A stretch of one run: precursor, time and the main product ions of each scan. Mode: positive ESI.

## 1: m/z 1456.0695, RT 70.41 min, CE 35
|| mz || abundance ||
|| 735.3799 || 600 ||
|| 753.3118 || 218 ||
|| 873.1721 || 585 ||
|| 939.1852 || 513 ||
|| 1092.7699 || 361 ||
|| 1138.1130 || 585 ||
|| 1142.4927 || 802 ||
|| 1157.4344 || 242 ||
|| 1158.2233 || 322 ||
|| 1221.3253 || 999 ||
|| 1279.7740 || 957 ||
|| 1335.8134 || 568 ||
|| 1337.3506 || 260 ||
|| 1396.3979 || 223 ||

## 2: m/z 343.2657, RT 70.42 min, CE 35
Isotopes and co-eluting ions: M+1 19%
|| mz || abundance ||
|| 307.3256 || 31 ||
|| 325.2206 || 999 ||

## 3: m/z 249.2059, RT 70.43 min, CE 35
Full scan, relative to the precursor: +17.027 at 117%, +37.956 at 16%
|| mz || abundance ||
|| 100.9785 || 68 ||
|| 114.9175 || 322 ||
|| 116.9579 || 130 ||
|| 173.0626 || 999 ||
|| 174.8972 || 104 ||
|| 189.0906 || 44 ||
|| 191.1422 || 44 ||
|| 203.0970 || 39 ||
|| 231.0398 || 293 ||

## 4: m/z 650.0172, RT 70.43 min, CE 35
|| mz || abundance ||
|| 216.9557 || 80 ||
|| 221.0614 || 164 ||
|| 223.0804 || 117 ||
|| 271.1046 || 318 ||
|| 373.2927 || 192 ||
|| 374.3288 || 411 ||
|| 405.0541 || 87 ||
|| 417.1577 || 327 ||
|| 475.3355 || 158 ||
|| 503.3271 || 133 ||
|| 517.1625 || 83 ||
|| 520.1711 || 999 ||
|| 521.3575 || 106 ||
|| 529.7611 || 170 ||
|| 591.7849 || 118 ||
|| 593.4365 || 113 ||
|| 631.2779 || 716 ||
|| 632.3297 || 156 ||

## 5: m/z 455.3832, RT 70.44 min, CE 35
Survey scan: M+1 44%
|| mz || abundance ||
|| 221.2626 || 298 ||
|| 237.1244 || 264 ||
|| 251.2746 || 369 ||
|| 293.1321 || 433 ||
|| 323.0571 || 643 ||
|| 325.2402 || 762 ||
|| 341.1915 || 393 ||
|| 366.9998 || 225 ||
|| 381.4309 || 303 ||
|| 395.1934 || 445 ||
|| 409.3328 || 524 ||
|| 423.2442 || 281 ||
|| 425.1117 || 420 ||
|| 427.3016 || 255 ||
|| 434.5233 || 256 ||
|| 437.3418 || 999 ||
|| 440.9016 || 374 ||
|| 445.3858 || 359 ||

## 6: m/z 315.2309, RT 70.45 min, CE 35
|| mz || abundance ||
|| 171.1680 || 40 ||
|| 173.0279 || 73 ||
|| 203.2208 || 33 ||
|| 209.1332 || 46 ||
|| 223.2498 || 63 ||
|| 231.0995 || 34 ||
|| 241.1678 || 55 ||
|| 255.2656 || 137 ||
|| 265.2906 || 282 ||
|| 267.2870 || 34 ||
|| 269.2170 || 112 ||
|| 283.2220 || 999 ||
|| 297.2199 || 559 ||
|| 298.0936 || 35 ||
|| 300.1442 || 34 ||

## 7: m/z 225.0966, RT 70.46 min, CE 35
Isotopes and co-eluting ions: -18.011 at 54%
|| mz || abundance ||
|| 109.0691 || 51 ||
|| 123.0233 || 66 ||
|| 147.0094 || 112 ||
|| 155.0418 || 46 ||
|| 161.0705 || 75 ||
|| 164.9135 || 160 ||
|| 169.1085 || 102 ||
|| 179.0219 || 132 ||
|| 183.1578 || 190 ||
|| 183.9570 || 349 ||
|| 189.0359 || 170 ||
|| 192.9328 || 249 ||
|| 197.0543 || 198 ||
|| 207.0411 || 999 ||
|| 209.0650 || 474 ||
|| 210.1591 || 122 ||
|| 211.0877 || 70 ||
|| 216.1338 || 37 ||

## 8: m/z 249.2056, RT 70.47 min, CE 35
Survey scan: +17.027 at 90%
|| mz || abundance ||
|| 101.0328 || 51 ||
|| 114.9287 || 329 ||
|| 116.9142 || 109 ||
|| 172.8840 || 999 ||
|| 174.8636 || 100 ||
|| 189.1045 || 36 ||
|| 203.0928 || 38 ||
|| 228.0619 || 39 ||
|| 231.1717 || 240 ||

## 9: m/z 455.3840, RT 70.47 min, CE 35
|| mz || abundance ||
|| 172.9907 || 123 ||
|| 209.2121 || 260 ||
|| 267.1083 || 229 ||
|| 275.2217 || 119 ||
|| 280.3506 || 120 ||
|| 294.9863 || 266 ||
|| 323.1189 || 210 ||
|| 325.2729 || 296 ||
|| 343.2617 || 190 ||
|| 365.3268 || 256 ||
|| 367.2015 || 128 ||
|| 376.1422 || 134 ||
|| 395.2187 || 277 ||
|| 397.2797 || 378 ||
|| 411.2345 || 129 ||
|| 419.2225 || 276 ||
|| 436.9995 || 999 ||
|| 438.4738 || 149 ||

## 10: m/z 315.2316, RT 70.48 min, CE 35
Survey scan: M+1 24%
|| mz || abundance ||
|| 157.0757 || 32 ||
|| 171.1180 || 36 ||
|| 173.1480 || 82 ||
|| 188.9988 || 37 ||
|| 209.0502 || 46 ||
|| 223.1683 || 58 ||
|| 225.0709 || 92 ||
|| 231.0472 || 34 ||
|| 241.2529 || 38 ||
|| 255.1618 || 172 ||
|| 265.2373 || 348 ||
|| 269.1635 || 68 ||
|| 279.3117 || 50 ||
|| 283.2076 || 999 ||
|| 297.1595 || 497 ||
|| 298.0992 || 35 ||
|| 300.2550 || 39 ||

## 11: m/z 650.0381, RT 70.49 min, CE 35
|| mz || abundance ||
|| 195.2340 || 159 ||
|| 271.1230 || 361 ||
|| 328.1187 || 219 ||
|| 341.3278 || 152 ||
|| 343.2811 || 143 ||
|| 373.4300 || 261 ||
|| 374.2272 || 540 ||
|| 375.2982 || 196 ||
|| 449.4085 || 247 ||
|| 502.5370 || 143 ||
|| 519.5198 || 398 ||
|| 520.2547 || 999 ||
|| 529.4078 || 220 ||
|| 575.2194 || 191 ||
|| 591.5043 || 171 ||
|| 616.6843 || 224 ||
|| 631.4124 || 454 ||
|| 632.3434 || 266 ||

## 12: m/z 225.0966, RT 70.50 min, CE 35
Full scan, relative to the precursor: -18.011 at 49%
|| mz || abundance ||
|| 146.9564 || 63 ||
|| 149.1189 || 67 ||
|| 160.9272 || 88 ||
|| 164.9931 || 169 ||
|| 167.0430 || 47 ||
|| 169.1561 || 86 ||
|| 178.9093 || 164 ||
|| 181.1384 || 51 ||
|| 182.9439 || 163 ||
|| 183.8930 || 263 ||
|| 189.1709 || 114 ||
|| 193.0609 || 155 ||
|| 197.0296 || 89 ||
|| 207.0197 || 999 ||
|| 208.0935 || 153 ||
|| 209.0343 || 481 ||
|| 210.0569 || 82 ||
|| 211.1090 || 42 ||

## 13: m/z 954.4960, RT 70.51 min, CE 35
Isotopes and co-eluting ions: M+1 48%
|| mz || abundance ||
|| 671.3672 || 71 ||
|| 703.3708 || 92 ||
|| 774.4485 || 52 ||
|| 792.3528 || 999 ||
|| 900.4581 || 48 ||
|| 918.4733 || 62 ||

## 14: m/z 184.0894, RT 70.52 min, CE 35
|| mz || abundance ||
|| 86.0128 || 45 ||
|| 99.9689 || 37 ||
|| 124.0337 || 46 ||
|| 129.9393 || 70 ||
|| 138.1184 || 64 ||
|| 142.9604 || 119 ||
|| 147.9230 || 558 ||
|| 156.0245 || 88 ||
|| 163.1131 || 42 ||
|| 166.0722 || 999 ||
|| 169.0536 || 45 ||

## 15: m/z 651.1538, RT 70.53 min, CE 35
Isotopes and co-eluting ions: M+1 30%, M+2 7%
|| mz || abundance ||
|| 271.0813 || 999 ||
|| 433.0709 || 61 ||
|| 475.1689 || 42 ||
|| 519.2011 || 605 ||
|| 565.0452 || 61 ||

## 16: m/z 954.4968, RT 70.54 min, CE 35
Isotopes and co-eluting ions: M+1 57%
|| mz || abundance ||
|| 671.4117 || 66 ||
|| 703.5021 || 110 ||
|| 774.3741 || 64 ||
|| 791.8086 || 102 ||
|| 792.4294 || 999 ||
|| 816.3900 || 38 ||
|| 900.4514 || 42 ||
|| 918.5552 || 48 ||

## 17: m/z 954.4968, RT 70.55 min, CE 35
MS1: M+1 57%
|| mz || abundance ||
|| 672.5278 || 67 ||
|| 704.5203 || 116 ||
|| 775.2784 || 63 ||
|| 792.5855 || 322 ||
|| 793.4005 || 999 ||
|| 835.4828 || 39 ||
|| 901.4155 || 41 ||
|| 919.5542 || 60 ||

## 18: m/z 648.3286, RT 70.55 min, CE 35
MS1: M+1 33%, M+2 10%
|| mz || abundance ||
|| 223.1173 || 119 ||
|| 237.0215 || 45 ||
|| 274.1012 || 52 ||
|| 315.0779 || 39 ||
|| 327.1484 || 75 ||
|| 340.3208 || 37 ||
|| 341.2550 || 135 ||
|| 373.2046 || 577 ||
|| 399.3431 || 79 ||
|| 416.2648 || 159 ||
|| 444.3674 || 34 ||
|| 502.3606 || 64 ||
|| 519.2496 || 999 ||
|| 573.3656 || 81 ||
|| 630.5897 || 35 ||
|| 631.7536 || 31 ||

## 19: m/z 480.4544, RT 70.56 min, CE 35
|| mz || abundance ||
|| 184.1179 || 413 ||
|| 252.9800 || 134 ||
|| 275.1508 || 278 ||
|| 340.3754 || 134 ||
|| 350.3286 || 212 ||
|| 379.3747 || 122 ||
|| 390.0874 || 280 ||
|| 407.2446 || 282 ||
|| 419.7968 || 378 ||
|| 423.1904 || 841 ||
|| 435.7937 || 687 ||
|| 436.4040 || 379 ||
|| 444.0800 || 142 ||
|| 449.1721 || 129 ||
|| 450.1836 || 163 ||
|| 462.1948 || 999 ||
|| 463.1786 || 236 ||
|| 471.4514 || 366 ||

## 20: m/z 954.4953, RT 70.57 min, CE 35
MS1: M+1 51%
|| mz || abundance ||
|| 672.5181 || 49 ||
|| 703.5213 || 47 ||
|| 704.4886 || 91 ||
|| 775.5027 || 69 ||
|| 792.5151 || 253 ||
|| 793.4167 || 999 ||
|| 817.5139 || 41 ||
|| 901.5279 || 39 ||
|| 919.5016 || 78 ||

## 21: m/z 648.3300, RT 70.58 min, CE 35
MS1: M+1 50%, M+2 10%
|| mz || abundance ||
|| 191.1151 || 39 ||
|| 223.1833 || 82 ||
|| 245.0698 || 38 ||
|| 274.1419 || 41 ||
|| 309.1359 || 35 ||
|| 315.0571 || 32 ||
|| 327.1829 || 121 ||
|| 331.2759 || 34 ||
|| 341.3240 || 141 ||
|| 373.2620 || 646 ||
|| 399.2522 || 85 ||
|| 416.2323 || 205 ||
|| 444.1663 || 50 ||
|| 502.2543 || 59 ||
|| 519.2034 || 999 ||
|| 573.3561 || 103 ||
|| 630.3334 || 53 ||

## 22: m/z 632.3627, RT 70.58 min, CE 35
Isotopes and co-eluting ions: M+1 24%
|| mz || abundance ||
|| 295.3474 || 46 ||
|| 417.2308 || 58 ||
|| 435.2631 || 999 ||
|| 439.8019 || 33 ||
|| 485.2755 || 43 ||
|| 489.4566 || 32 ||
|| 579.3515 || 785 ||
|| 596.6954 || 88 ||
|| 614.2399 || 63 ||

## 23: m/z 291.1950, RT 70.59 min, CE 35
|| mz || abundance ||
|| 134.9889 || 84 ||
|| 145.0846 || 52 ||
|| 151.0840 || 187 ||
|| 161.1863 || 58 ||
|| 177.1013 || 122 ||
|| 179.2284 || 58 ||
|| 191.1033 || 50 ||
|| 197.0945 || 999 ||
|| 207.1723 || 675 ||
|| 215.1157 || 76 ||
|| 233.2660 || 355 ||
|| 235.0798 || 53 ||
|| 244.9700 || 147 ||
|| 255.0640 || 58 ||
|| 263.1479 || 78 ||
|| 273.1384 || 700 ||
|| 276.3215 || 51 ||
|| 281.8563 || 101 ||

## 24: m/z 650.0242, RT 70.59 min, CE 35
|| mz || abundance ||
|| 223.1374 || 59 ||
|| 224.2592 || 54 ||
|| 271.2845 || 45 ||
|| 315.3319 || 55 ||
|| 327.0879 || 60 ||
|| 328.1665 || 63 ||
|| 341.1357 || 96 ||
|| 342.1752 || 96 ||
|| 373.1268 || 156 ||
|| 374.2175 || 376 ||
|| 375.2732 || 63 ||
|| 416.0714 || 71 ||
|| 417.1767 || 138 ||
|| 520.1132 || 999 ||
|| 521.2803 || 114 ||
|| 574.3366 || 83 ||
|| 631.2744 || 46 ||
|| 632.2087 || 51 ||

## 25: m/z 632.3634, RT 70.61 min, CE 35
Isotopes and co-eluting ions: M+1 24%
|| mz || abundance ||
|| 417.3625 || 92 ||
|| 429.2252 || 43 ||
|| 435.3237 || 999 ||
|| 579.1932 || 908 ||
|| 586.7046 || 35 ||
|| 596.3024 || 32 ||
|| 596.9910 || 179 ||
|| 614.1780 || 45 ||

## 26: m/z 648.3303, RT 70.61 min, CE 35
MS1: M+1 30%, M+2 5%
|| mz || abundance ||
|| 223.1095 || 49 ||
|| 271.1315 || 81 ||
|| 316.0630 || 63 ||
|| 327.1585 || 57 ||
|| 328.1061 || 50 ||
|| 341.1997 || 140 ||
|| 342.2485 || 105 ||
|| 373.3391 || 358 ||
|| 374.2453 || 558 ||
|| 400.1978 || 75 ||
|| 416.3411 || 62 ||
|| 417.2415 || 110 ||
|| 445.2008 || 61 ||
|| 503.3686 || 55 ||
|| 519.3596 || 316 ||
|| 520.2187 || 999 ||
|| 574.3113 || 104 ||
|| 631.2626 || 52 ||

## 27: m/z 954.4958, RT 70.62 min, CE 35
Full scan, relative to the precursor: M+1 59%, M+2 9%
|| mz || abundance ||
|| 671.3649 || 33 ||
|| 673.4965 || 34 ||
|| 704.4690 || 40 ||
|| 705.4234 || 60 ||
|| 775.8353 || 31 ||
|| 776.4675 || 52 ||
|| 792.3394 || 66 ||
|| 793.3401 || 241 ||
|| 794.2882 || 999 ||
|| 818.3755 || 39 ||
|| 902.5091 || 56 ||
|| 920.5159 || 53 ||

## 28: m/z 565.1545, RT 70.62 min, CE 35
|| mz || abundance ||
|| 271.1392 || 999 ||
|| 403.2184 || 37 ||
|| 433.1398 || 398 ||

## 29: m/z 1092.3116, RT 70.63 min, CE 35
|| mz || abundance ||
|| 373.2463 || 74 ||
|| 767.3500 || 728 ||
|| 768.6754 || 130 ||
|| 808.3600 || 117 ||
|| 833.3525 || 159 ||
|| 875.4066 || 93 ||
|| 900.3860 || 112 ||
|| 925.3219 || 96 ||
|| 929.2828 || 999 ||
|| 930.4119 || 210 ||
|| 1017.6475 || 167 ||
|| 1022.0585 || 343 ||
|| 1048.4806 || 388 ||
|| 1058.6052 || 629 ||
|| 1059.2882 || 245 ||
|| 1059.9644 || 96 ||
|| 1073.3397 || 220 ||
|| 1074.9093 || 151 ||

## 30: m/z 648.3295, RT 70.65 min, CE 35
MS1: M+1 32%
|| mz || abundance ||
|| 223.0905 || 102 ||
|| 274.0320 || 39 ||
|| 315.2495 || 49 ||
|| 327.1783 || 87 ||
|| 328.1877 || 58 ||
|| 332.1671 || 41 ||
|| 341.1760 || 99 ||
|| 342.1731 || 108 ||
|| 373.1874 || 326 ||
|| 374.2759 || 540 ||
|| 400.3364 || 94 ||
|| 416.2496 || 88 ||
|| 417.2386 || 141 ||
|| 503.3300 || 69 ||
|| 519.3123 || 369 ||
|| 520.2287 || 999 ||
|| 574.3188 || 98 ||
|| 631.3690 || 52 ||

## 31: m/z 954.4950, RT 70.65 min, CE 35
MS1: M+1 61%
|| mz || abundance ||
|| 671.4879 || 35 ||
|| 673.3468 || 51 ||
|| 705.4268 || 98 ||
|| 776.4384 || 60 ||
|| 792.4226 || 65 ||
|| 793.5218 || 291 ||
|| 794.3942 || 999 ||
|| 818.5743 || 35 ||
|| 902.4361 || 60 ||
|| 920.5306 || 53 ||
|| 938.3121 || 32 ||

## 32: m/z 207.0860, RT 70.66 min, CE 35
|| mz || abundance ||
|| 88.9835 || 144 ||
|| 111.0208 || 69 ||
|| 122.0199 || 66 ||
|| 122.9635 || 80 ||
|| 128.9040 || 247 ||
|| 133.0095 || 336 ||
|| 145.1120 || 185 ||
|| 146.8921 || 221 ||
|| 151.0699 || 720 ||
|| 163.1151 || 172 ||
|| 165.0415 || 50 ||
|| 175.0398 || 58 ||
|| 176.0564 || 103 ||
|| 177.0374 || 142 ||
|| 178.9755 || 90 ||
|| 188.9968 || 999 ||
|| 190.9702 || 116 ||
|| 192.0172 || 125 ||

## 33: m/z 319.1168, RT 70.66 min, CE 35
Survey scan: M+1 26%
|| mz || abundance ||
|| 202.9762 || 999 ||

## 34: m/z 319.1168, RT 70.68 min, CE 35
|| mz || abundance ||
|| 202.9671 || 999 ||

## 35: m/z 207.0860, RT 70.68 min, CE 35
|| mz || abundance ||
|| 68.9921 || 53 ||
|| 88.9892 || 125 ||
|| 111.0608 || 74 ||
|| 122.0892 || 82 ||
|| 123.0383 || 70 ||
|| 128.9918 || 324 ||
|| 133.0184 || 400 ||
|| 144.9440 || 259 ||
|| 146.9748 || 232 ||
|| 151.0309 || 783 ||
|| 163.0479 || 201 ||
|| 165.0757 || 92 ||
|| 176.0714 || 187 ||
|| 177.0820 || 131 ||
|| 179.0460 || 112 ||
|| 189.0374 || 999 ||
|| 190.9581 || 175 ||
|| 192.1408 || 159 ||

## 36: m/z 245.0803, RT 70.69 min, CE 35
|| mz || abundance ||
|| 189.0037 || 999 ||
|| 207.1118 || 34 ||

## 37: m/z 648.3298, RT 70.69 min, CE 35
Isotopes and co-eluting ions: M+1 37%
|| mz || abundance ||
|| 223.1283 || 88 ||
|| 225.0253 || 80 ||
|| 317.0496 || 71 ||
|| 329.1287 || 71 ||
|| 341.3278 || 139 ||
|| 342.2560 || 85 ||
|| 343.3105 || 79 ||
|| 373.2410 || 176 ||
|| 374.2491 || 335 ||
|| 375.3019 || 693 ||
|| 401.2809 || 76 ||
|| 417.1078 || 109 ||
|| 418.2985 || 171 ||
|| 519.2944 || 220 ||
|| 520.3953 || 424 ||
|| 521.2733 || 999 ||
|| 575.2008 || 215 ||
|| 632.2908 || 131 ||

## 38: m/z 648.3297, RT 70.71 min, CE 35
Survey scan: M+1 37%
|| mz || abundance ||
|| 211.0889 || 48 ||
|| 224.1451 || 81 ||
|| 274.1059 || 51 ||
|| 327.3652 || 83 ||
|| 328.2802 || 62 ||
|| 329.1244 || 77 ||
|| 341.2466 || 109 ||
|| 373.2382 || 189 ||
|| 374.2189 || 292 ||
|| 375.2186 || 585 ||
|| 401.3189 || 79 ||
|| 417.2263 || 80 ||
|| 418.2944 || 158 ||
|| 519.2665 || 136 ||
|| 520.2635 || 310 ||
|| 521.2234 || 999 ||
|| 575.3044 || 129 ||
|| 632.1846 || 71 ||

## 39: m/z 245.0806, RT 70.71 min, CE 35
|| mz || abundance ||
|| 188.9380 || 999 ||
|| 207.0364 || 34 ||

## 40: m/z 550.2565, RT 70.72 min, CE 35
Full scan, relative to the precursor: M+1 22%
|| mz || abundance ||
|| 403.2225 || 999 ||
|| 421.1732 || 96 ||
|| 475.2695 || 82 ||

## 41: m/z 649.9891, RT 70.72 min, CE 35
|| mz || abundance ||
|| 222.9606 || 78 ||
|| 224.1108 || 40 ||
|| 315.1277 || 45 ||
|| 316.1821 || 32 ||
|| 327.2106 || 74 ||
|| 328.1039 || 56 ||
|| 342.2861 || 139 ||
|| 373.1575 || 256 ||
|| 374.1799 || 539 ||
|| 400.2993 || 90 ||
|| 416.2414 || 72 ||
|| 417.2488 || 158 ||
|| 503.3050 || 57 ||
|| 519.3204 || 304 ||
|| 520.2485 || 999 ||
|| 521.3528 || 59 ||
|| 574.4141 || 86 ||
|| 631.4183 || 43 ||

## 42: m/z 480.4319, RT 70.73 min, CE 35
|| mz || abundance ||
|| 184.0046 || 432 ||
|| 253.2249 || 165 ||
|| 293.9706 || 198 ||
|| 319.7909 || 137 ||
|| 362.6916 || 140 ||
|| 407.3474 || 121 ||
|| 420.0356 || 305 ||
|| 420.9576 || 246 ||
|| 422.8699 || 400 ||
|| 427.2390 || 194 ||
|| 434.9720 || 141 ||
|| 435.8770 || 295 ||
|| 436.5059 || 443 ||
|| 437.1907 || 263 ||
|| 449.0789 || 137 ||
|| 462.1771 || 999 ||
|| 462.9213 || 134 ||
|| 463.7298 || 239 ||

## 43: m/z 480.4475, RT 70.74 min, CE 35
|| mz || abundance ||
|| 184.1365 || 245 ||
|| 217.9868 || 271 ||
|| 299.1870 || 189 ||
|| 335.2603 || 146 ||
|| 379.9571 || 222 ||
|| 392.3604 || 232 ||
|| 406.4138 || 209 ||
|| 407.1507 || 249 ||
|| 417.2892 || 147 ||
|| 419.8136 || 999 ||
|| 422.3475 || 193 ||
|| 423.2563 || 372 ||
|| 435.3719 || 560 ||
|| 436.1231 || 159 ||
|| 436.9173 || 198 ||
|| 448.2257 || 245 ||
|| 462.2523 || 440 ||
|| 463.2203 || 611 ||

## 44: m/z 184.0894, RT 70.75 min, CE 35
|| mz || abundance ||
|| 68.9184 || 34 ||
|| 123.9685 || 67 ||
|| 129.9003 || 85 ||
|| 138.0056 || 60 ||
|| 142.0091 || 39 ||
|| 142.9206 || 88 ||
|| 148.0389 || 478 ||
|| 156.0078 || 91 ||
|| 162.8876 || 34 ||
|| 166.0170 || 999 ||

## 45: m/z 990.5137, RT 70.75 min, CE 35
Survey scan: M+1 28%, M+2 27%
|| mz || abundance ||
|| 503.4825 || 33 ||
|| 663.3412 || 90 ||
|| 681.3771 || 496 ||
|| 699.3587 || 153 ||
|| 753.5283 || 51 ||
|| 810.3843 || 134 ||
|| 828.4033 || 999 ||
|| 843.1830 || 75 ||
|| 861.3868 || 65 ||
|| 915.5968 || 32 ||
|| 972.3685 || 38 ||

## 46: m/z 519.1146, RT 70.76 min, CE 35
|| mz || abundance ||
|| 271.0765 || 999 ||
|| 433.0496 || 242 ||

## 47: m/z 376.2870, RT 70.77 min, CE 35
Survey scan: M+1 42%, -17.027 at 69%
|| mz || abundance ||
|| 169.0630 || 91 ||
|| 179.1045 || 95 ||
|| 214.0747 || 81 ||
|| 237.1965 || 84 ||
|| 247.0114 || 149 ||
|| 249.2071 || 84 ||
|| 251.1056 || 99 ||
|| 272.1669 || 161 ||
|| 274.9457 || 99 ||
|| 291.3041 || 93 ||
|| 294.3683 || 89 ||
|| 339.9301 || 217 ||
|| 340.9105 || 492 ||
|| 349.0099 || 227 ||
|| 352.0024 || 81 ||
|| 358.2646 || 999 ||
|| 359.1091 || 569 ||
|| 367.3334 || 97 ||

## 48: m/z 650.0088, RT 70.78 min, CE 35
|| mz || abundance ||
|| 223.1254 || 61 ||
|| 327.1545 || 68 ||
|| 328.2058 || 52 ||
|| 341.0529 || 55 ||
|| 342.1719 || 91 ||
|| 373.1583 || 219 ||
|| 374.2200 || 493 ||
|| 375.2800 || 43 ||
|| 400.2675 || 69 ||
|| 416.3807 || 66 ||
|| 417.2675 || 108 ||
|| 502.1325 || 40 ||
|| 503.1745 || 91 ||
|| 519.2523 || 177 ||
|| 520.2319 || 999 ||
|| 521.1684 || 71 ||
|| 574.2752 || 108 ||
|| 631.3019 || 41 ||

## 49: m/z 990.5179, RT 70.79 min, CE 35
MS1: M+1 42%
|| mz || abundance ||
|| 663.3564 || 54 ||
|| 681.3966 || 516 ||
|| 699.4543 || 146 ||
|| 753.5466 || 48 ||
|| 792.4766 || 34 ||
|| 810.3558 || 113 ||
|| 827.8116 || 92 ||
|| 828.4435 || 999 ||
|| 843.2219 || 130 ||
|| 861.2611 || 56 ||
|| 972.3182 || 50 ||

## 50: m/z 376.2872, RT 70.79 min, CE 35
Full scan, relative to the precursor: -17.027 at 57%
|| mz || abundance ||
|| 166.1524 || 95 ||
|| 168.9521 || 123 ||
|| 171.9791 || 120 ||
|| 234.1874 || 119 ||
|| 259.2920 || 133 ||
|| 299.1199 || 189 ||
|| 302.2065 || 290 ||
|| 305.2968 || 211 ||
|| 317.1912 || 196 ||
|| 319.0926 || 115 ||
|| 330.1495 || 127 ||
|| 331.0637 || 89 ||
|| 334.3403 || 372 ||
|| 335.1819 || 186 ||
|| 340.1915 || 91 ||
|| 341.0211 || 263 ||
|| 348.1985 || 170 ||
|| 358.6978 || 999 ||

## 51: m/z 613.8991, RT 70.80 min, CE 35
|| mz || abundance ||
|| 353.0394 || 274 ||
|| 407.6958 || 170 ||
|| 463.6674 || 296 ||
|| 483.4487 || 223 ||
|| 490.6703 || 172 ||
|| 507.5453 || 166 ||
|| 531.6645 || 256 ||
|| 532.7532 || 458 ||
|| 545.2341 || 317 ||
|| 553.4579 || 208 ||
|| 555.3466 || 367 ||
|| 556.3564 || 222 ||
|| 559.4056 || 191 ||
|| 569.3979 || 207 ||
|| 577.3979 || 650 ||
|| 578.3741 || 226 ||
|| 595.0426 || 999 ||
|| 596.4063 || 638 ||

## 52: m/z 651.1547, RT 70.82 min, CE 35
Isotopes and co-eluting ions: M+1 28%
|| mz || abundance ||
|| 271.0276 || 909 ||
|| 272.0779 || 999 ||
|| 376.2685 || 58 ||
|| 404.1537 || 35 ||
|| 432.9245 || 37 ||
|| 434.0973 || 84 ||
|| 476.2244 || 50 ||
|| 519.2311 || 258 ||
|| 520.0996 || 920 ||
|| 521.6723 || 127 ||
|| 522.3062 || 68 ||
|| 523.2505 || 36 ||
|| 566.1040 || 71 ||
|| 633.6388 || 57 ||

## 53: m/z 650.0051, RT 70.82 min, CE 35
|| mz || abundance ||
|| 223.2578 || 64 ||
|| 224.1437 || 42 ||
|| 274.1135 || 40 ||
|| 327.2018 || 75 ||
|| 328.0994 || 42 ||
|| 341.2608 || 45 ||
|| 342.2556 || 107 ||
|| 373.2158 || 230 ||
|| 374.2343 || 508 ||
|| 375.2462 || 58 ||
|| 416.1815 || 49 ||
|| 417.1950 || 135 ||
|| 503.2806 || 51 ||
|| 519.3821 || 288 ||
|| 520.2560 || 999 ||
|| 521.2372 || 100 ||
|| 574.2853 || 89 ||
|| 631.4093 || 43 ||

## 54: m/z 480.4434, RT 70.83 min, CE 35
|| mz || abundance ||
|| 183.9835 || 223 ||
|| 275.7831 || 232 ||
|| 291.1872 || 636 ||
|| 297.9237 || 191 ||
|| 323.9703 || 399 ||
|| 346.0150 || 299 ||
|| 347.2358 || 252 ||
|| 419.8004 || 776 ||
|| 423.2506 || 739 ||
|| 430.8104 || 283 ||
|| 434.1141 || 351 ||
|| 435.2444 || 313 ||
|| 437.1415 || 334 ||
|| 445.4283 || 249 ||
|| 452.0859 || 389 ||
|| 462.3033 || 999 ||
|| 463.2397 || 614 ||
|| 471.4043 || 666 ||

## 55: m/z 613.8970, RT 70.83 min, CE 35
|| mz || abundance ||
|| 293.2185 || 160 ||
|| 313.0986 || 200 ||
|| 329.1401 || 154 ||
|| 423.2424 || 196 ||
|| 425.4363 || 155 ||
|| 481.3738 || 167 ||
|| 493.4081 || 198 ||
|| 505.3358 || 240 ||
|| 515.2105 || 164 ||
|| 524.2922 || 162 ||
|| 555.4343 || 273 ||
|| 566.8751 || 190 ||
|| 568.2182 || 308 ||
|| 569.2217 || 161 ||
|| 577.9444 || 372 ||
|| 585.8328 || 170 ||
|| 595.3132 || 999 ||
|| 596.3827 || 503 ||

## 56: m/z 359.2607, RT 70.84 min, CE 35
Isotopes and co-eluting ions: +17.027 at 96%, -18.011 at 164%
|| mz || abundance ||
|| 161.1877 || 31 ||
|| 173.0467 || 31 ||
|| 196.9855 || 35 ||
|| 265.2538 || 59 ||
|| 285.0057 || 77 ||
|| 312.2006 || 46 ||
|| 313.2243 || 47 ||
|| 317.7230 || 58 ||
|| 323.2618 || 58 ||
|| 331.2204 || 80 ||
|| 341.2200 || 999 ||

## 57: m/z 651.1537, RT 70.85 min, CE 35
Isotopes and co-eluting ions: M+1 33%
|| mz || abundance ||
|| 271.0788 || 892 ||
|| 272.1167 || 999 ||
|| 314.2040 || 33 ||
|| 375.0440 || 43 ||
|| 376.1957 || 70 ||
|| 403.4022 || 48 ||
|| 404.2486 || 47 ||
|| 433.1277 || 47 ||
|| 434.1522 || 100 ||
|| 519.0901 || 160 ||
|| 520.1673 || 985 ||
|| 521.4665 || 51 ||
|| 522.3522 || 107 ||
|| 566.1968 || 96 ||
|| 634.1318 || 31 ||

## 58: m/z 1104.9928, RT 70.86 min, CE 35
|| mz || abundance ||
|| 472.5497 || 999 ||
|| 475.1746 || 452 ||
|| 653.1985 || 312 ||
|| 695.2251 || 343 ||
|| 808.2832 || 508 ||
|| 906.8284 || 491 ||
|| 941.7092 || 571 ||
|| 942.8251 || 496 ||
|| 1057.5735 || 712 ||

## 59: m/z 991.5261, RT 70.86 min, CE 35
|| mz || abundance ||
|| 663.9498 || 40 ||
|| 664.6201 || 37 ||
|| 681.4010 || 112 ||
|| 682.4292 || 483 ||
|| 700.3684 || 132 ||
|| 754.4655 || 52 ||
|| 810.6029 || 41 ||
|| 811.5367 || 95 ||
|| 828.3364 || 180 ||
|| 829.4009 || 999 ||
|| 844.4095 || 115 ||
|| 861.8798 || 42 ||
|| 862.5370 || 63 ||
|| 973.4521 || 61 ||

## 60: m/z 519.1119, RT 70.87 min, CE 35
|| mz || abundance ||
|| 271.0195 || 999 ||
|| 433.0994 || 236 ||
|| 475.1384 || 56 ||
|| 501.1283 || 45 ||

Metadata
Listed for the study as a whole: Petroselinum crispum, blank sample
Acquired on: LTQ-FT (Thermo Fisher Scientific)
This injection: tissue: shoot; treatment: greenhouse grown; organism: Petroselinum crispum; cultivar: Paramount
Dataset: LC-MS analysis of parsley
